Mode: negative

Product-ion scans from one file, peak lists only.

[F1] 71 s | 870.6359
strong (>30%): 133.828 440.936 524.586 702.186

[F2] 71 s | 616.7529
strong (>30%): 112.986 216.193
medium (5-30%): 53.042 69.903 235.127 278.281 281.079

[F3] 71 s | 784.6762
strong (>30%): 217.989 722.854
medium (5-30%): 81.001 97.914 246.761 290.999

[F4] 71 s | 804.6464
strong (>30%): 106.945 330.986 360.447 423.262 789.903

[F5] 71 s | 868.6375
strong (>30%): 217.065 425.008 445.979 736.139
medium (5-30%): 80.905

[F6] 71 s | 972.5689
strong (>30%): 86.985 97.890 210.115 242.822 268.085 270.992 278.977 767.850 775.377 856.526

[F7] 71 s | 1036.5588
strong (>30%): 215.864
medium (5-30%): 422.328 624.708 908.522 1010.395

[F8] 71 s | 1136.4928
strong (>30%): 103.008 132.411 159.111 220.589 288.739

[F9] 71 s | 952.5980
strong (>30%): 119.508 165.457 174.308 217.359 217.384 299.856

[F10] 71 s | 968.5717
strong (>30%): 216.053
medium (5-30%): 67.506 74.936 133.597 153.614 688.506

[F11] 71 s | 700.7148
strong (>30%): 216.226 216.262
medium (5-30%): 72.961 219.073

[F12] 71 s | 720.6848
strong (>30%): 63.273 64.385 66.828 108.919 289.234 412.070

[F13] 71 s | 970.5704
strong (>30%): 72.250 83.279 111.080 218.180 294.183
medium (5-30%): 95.661 119.695 188.396 234.454

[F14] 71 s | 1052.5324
strong (>30%): 118.843 217.146 217.171 248.830 410.815

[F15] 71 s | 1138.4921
strong (>30%): 178.144 303.837 711.829 735.967 786.629

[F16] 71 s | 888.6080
strong (>30%): 215.775 215.801
medium (5-30%): 612.113 734.022 815.228

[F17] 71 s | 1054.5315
strong (>30%): 217.087
medium (5-30%): 76.718 77.446 220.553 269.728

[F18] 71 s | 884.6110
strong (>30%): 216.131
medium (5-30%): 115.076 120.044 133.946 293.247 681.379

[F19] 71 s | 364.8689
strong (>30%): 112.985
medium (5-30%): 128.959 196.946
weak (<5%): 216.097

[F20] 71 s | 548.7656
strong (>30%): 128.959
medium (5-30%): 212.920 296.882

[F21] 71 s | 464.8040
strong (>30%): 128.959
medium (5-30%): 212.921

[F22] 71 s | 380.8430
strong (>30%): 128.959
weak (<5%): 212.921 215.989

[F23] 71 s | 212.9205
strong (>30%): 128.959

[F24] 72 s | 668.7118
strong (>30%): 216.126
medium (5-30%): 62.063 127.968 259.788 303.837

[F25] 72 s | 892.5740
strong (>30%): 86.905 96.975 135.952 467.274

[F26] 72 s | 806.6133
strong (>30%): 216.020
medium (5-30%): 73.086 106.140 169.021 303.831

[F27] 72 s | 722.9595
strong (>30%): 96.948 119.988 125.081 154.034 363.880

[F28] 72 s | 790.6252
strong (>30%): 216.201
medium (5-30%): 55.025 116.138 372.011 521.641 548.124 589.855 667.633

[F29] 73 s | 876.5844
strong (>30%): 216.933 216.957 217.831 704.285

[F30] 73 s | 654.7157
strong (>30%): 63.884 76.873 132.086 194.064 217.084 597.812

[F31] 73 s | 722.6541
strong (>30%): 67.951 72.935 77.944 132.965 153.138 216.236 216.261 251.124 258.039 545.172

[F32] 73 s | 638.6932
strong (>30%): 216.935 312.162 330.739 368.368

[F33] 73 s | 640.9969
strong (>30%): 79.886 82.936 168.065 185.780 221.184

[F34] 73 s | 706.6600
strong (>30%): 154.818 216.273 303.829 373.375 610.369

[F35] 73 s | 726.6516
strong (>30%): 125.892 134.137 244.035 429.127

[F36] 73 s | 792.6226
strong (>30%): 216.267
medium (5-30%): 59.004 153.195 568.503

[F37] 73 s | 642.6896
strong (>30%): 215.931
medium (5-30%): 72.606 80.651 148.508 346.192 573.533

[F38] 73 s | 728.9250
strong (>30%): 62.963 192.977 444.868 470.729

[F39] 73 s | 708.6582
strong (>30%): 52.916 65.887 73.959 351.087

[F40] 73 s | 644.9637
strong (>30%): 102.887 216.245 216.266 392.154 567.184 584.507

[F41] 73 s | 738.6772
strong (>30%): 216.387
medium (5-30%): 59.812 101.661 148.807 554.135 607.395

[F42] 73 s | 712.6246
strong (>30%): 216.406
medium (5-30%): 51.351 55.177 74.154 77.261 83.414 87.130 114.523 244.465 483.720 495.973

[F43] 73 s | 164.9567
strong (>30%): 78.959 96.969 120.954
medium (5-30%): 136.931 136.940 136.950
weak (<5%): 62.964 108.937 121.955

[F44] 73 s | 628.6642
strong (>30%): 65.045 71.046 85.915 97.999 116.014 209.081 520.984

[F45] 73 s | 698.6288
strong (>30%): 217.306 655.510
medium (5-30%): 125.258 170.290

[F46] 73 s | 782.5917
strong (>30%): 217.118
medium (5-30%): 155.047 471.690 513.505

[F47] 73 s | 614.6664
strong (>30%): 80.564 114.067 114.440 131.258 219.730 219.751 395.073

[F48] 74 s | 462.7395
strong (>30%): 61.988 78.959 89.035 132.041
medium (5-30%): 96.960 120.928 135.921 154.916 162.939 175.046 221.050 370.771 389.318

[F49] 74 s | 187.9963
strong (>30%): 104.035
medium (5-30%): 72.009 74.025

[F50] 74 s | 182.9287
strong (>30%): 61.988
medium (5-30%): 78.959 108.902 182.930
weak (<5%): 138.920

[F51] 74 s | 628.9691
strong (>30%): 92.006 102.075 108.902 221.948

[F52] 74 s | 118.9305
strong (>30%): 53.548 59.014 70.631 71.014 84.293 100.669 106.265 108.119

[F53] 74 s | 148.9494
strong (>30%): 51.100 52.398 59.142 66.303

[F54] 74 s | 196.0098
strong (>30%): 168.015
medium (5-30%): 78.959 151.908 196.010
weak (<5%): 53.923 112.985 169.017 181.000 186.026

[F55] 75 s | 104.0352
strong (>30%): 62.023 69.566 74.025 86.462 87.265

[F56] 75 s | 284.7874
strong (>30%): 61.988 110.899
medium (5-30%): 78.959 108.902 135.921
weak (<5%): 71.014 182.095 184.001 188.907 244.258

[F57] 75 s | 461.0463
strong (>30%): 118.931
medium (5-30%): 78.959 108.902 110.899 145.061 218.115 218.994 292.817 341.108 377.085
weak (<5%): 96.970 128.035 208.857 443.042

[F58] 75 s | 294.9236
strong (>30%): 78.959 87.009 89.035 132.041 145.062
medium (5-30%): 54.028 104.038 176.200

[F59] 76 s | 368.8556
strong (>30%): 78.959 96.969 145.062
medium (5-30%): 108.902 110.899 127.051 146.045 214.892 218.994 232.902 332.815
weak (<5%): 128.035 219.260 220.992

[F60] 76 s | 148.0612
strong (>30%): 51.461 52.821 55.751 65.206 101.185

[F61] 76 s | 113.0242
strong (>30%): 50.668 61.281 72.694 82.800 85.030 102.415

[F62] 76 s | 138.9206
strong (>30%): 69.786 80.526 92.105 92.489

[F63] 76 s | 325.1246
strong (>30%): 145.062
medium (5-30%): 73.000 78.814 96.109 131.795 147.297 222.564

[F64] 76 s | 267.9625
strong (>30%): 184.002
medium (5-30%): 132.030
weak (<5%): 61.988 78.959 88.040 89.035 96.960 100.040 108.902 110.899 217.859

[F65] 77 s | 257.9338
strong (>30%): 184.001
medium (5-30%): 78.959 108.902 110.899 257.934
weak (<5%): 96.969 100.040 185.005

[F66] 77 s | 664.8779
strong (>30%): 51.080 113.936 393.342 394.079

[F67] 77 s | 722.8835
strong (>30%): 216.192
medium (5-30%): 64.023 105.145 165.981 272.807 389.087

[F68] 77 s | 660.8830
strong (>30%): 85.055 217.256 338.326 343.835 371.059 482.816

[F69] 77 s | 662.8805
strong (>30%): 216.017
medium (5-30%): 80.097 103.914 200.196 603.999

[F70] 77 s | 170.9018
strong (>30%): 78.959 96.969
medium (5-30%): 61.988

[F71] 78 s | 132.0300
strong (>30%): 67.493 68.502 76.107 77.326 88.040 103.612

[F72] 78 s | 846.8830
strong (>30%): 83.055 86.977 194.792 237.967

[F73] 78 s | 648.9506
strong (>30%): 215.885
medium (5-30%): 50.433 92.099 96.432 96.989 117.607 147.532 196.628

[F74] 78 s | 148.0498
strong (>30%): 50.571 51.857 93.288 109.243 133.477

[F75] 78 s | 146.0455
strong (>30%): 50.085 68.152 96.284 102.056 119.953

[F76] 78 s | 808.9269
strong (>30%): 215.957
medium (5-30%): 419.424 624.477 668.554 788.079

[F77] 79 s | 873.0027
strong (>30%): 215.989
medium (5-30%): 143.020 152.906 155.009 270.033 295.749 506.220 658.013

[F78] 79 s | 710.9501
strong (>30%): 130.898 142.890 304.105 341.124

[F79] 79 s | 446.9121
strong (>30%): 89.036 132.041 175.047
medium (5-30%): 72.009 78.959 96.969 115.015 310.979
weak (<5%): 87.008 125.893 138.045

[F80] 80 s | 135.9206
strong (>30%): 61.319 61.988 122.860

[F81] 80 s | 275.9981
strong (>30%): 61.988 89.036 132.041
medium (5-30%): 72.009 78.959 96.970 115.014 175.047 213.000
weak (<5%): 215.966 220.930

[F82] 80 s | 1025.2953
strong (>30%): 211.094 217.890 217.910 287.274 598.632 730.569

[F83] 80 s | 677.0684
strong (>30%): 54.041 199.057 332.275 442.881

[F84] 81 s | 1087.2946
strong (>30%): 180.231 215.867 215.892 471.435

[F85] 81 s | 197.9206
strong (>30%): 61.988 78.959
medium (5-30%): 96.970
weak (<5%): 96.960

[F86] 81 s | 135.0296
strong (>30%): 69.838 77.943 101.343 119.770

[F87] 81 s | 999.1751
strong (>30%): 216.215 216.246 216.268 389.873

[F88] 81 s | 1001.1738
strong (>30%): 187.931 283.179 303.832 574.269

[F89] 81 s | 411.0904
strong (>30%): 78.959 96.969

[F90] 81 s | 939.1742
strong (>30%): 76.993 216.229 216.252 216.271 277.923 395.840 443.544

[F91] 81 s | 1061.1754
strong (>30%): 216.324
medium (5-30%): 95.201 147.642 186.246 424.806 549.917 790.373
